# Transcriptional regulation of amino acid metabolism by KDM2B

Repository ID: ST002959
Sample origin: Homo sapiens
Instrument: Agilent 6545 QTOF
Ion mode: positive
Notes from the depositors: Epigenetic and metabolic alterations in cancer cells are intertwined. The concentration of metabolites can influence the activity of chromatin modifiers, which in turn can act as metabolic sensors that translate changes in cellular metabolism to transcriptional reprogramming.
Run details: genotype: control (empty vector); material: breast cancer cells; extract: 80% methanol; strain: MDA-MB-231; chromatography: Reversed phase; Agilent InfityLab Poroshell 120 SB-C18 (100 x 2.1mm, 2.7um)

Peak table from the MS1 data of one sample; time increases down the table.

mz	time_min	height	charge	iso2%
981.797	18.12	5.0e5	-	-
687.558	18.12	3.9e5	-	-
601.415	18.12	3.2e5	-	-
609.457	18.12	2.5e5	-	-
215.039	18.12	2.4e5	-	-
459.459	18.12	2.0e5	-	-
606.475	18.14	1.3e6	1	-
339.336	18.14	1.1e6	-	-
324.307	18.14	1.0e6	-	-
509.422	18.14	5.7e5	-	-
474.468	18.14	4.7e5	-	-
543.460	18.14	4.5e5	-	-
97.045	18.14	2.7e5	-	-
674.564	18.14	2.1e5	-	-
120.578	18.14	2.0e5	-	-
195.015	18.14	2.0e5	-	-
385.385	18.15	1.5e6	-	-
840.844	18.15	6.8e5	-	-
738.548	18.15	6.0e5	-	-
592.429	18.15	4.8e5	-	-
184.985	18.15	4.6e5	-	-
751.560	18.15	4.5e5	-	-
1076.864	18.15	3.4e5	-	-
618.530	18.15	2.5e5	-	-
128.107	18.15	2.3e5	-	-
1091.882	18.16	8.4e5	-	-
809.819	18.16	7.3e5	-	-
459.301	18.16	4.7e5	-	-
364.276	18.16	3.4e5	-	-
639.538	18.16	3.1e5	-	-
556.420	18.16	2.8e5	-	-
290.159	18.16	2.3e5	-	-
360.361	18.16	1.9e5	-	-
117.102	18.16	1.8e5	-	-
843.855	18.17	5.4e5	-	-
587.399	18.17	3.2e5	-	-
305.195	18.18	2.1e5	-	-
85.046	18.18	2.0e5	-	-
373.377	18.19	8.1e5	-	-
696.703	18.19	6.9e5	1	-
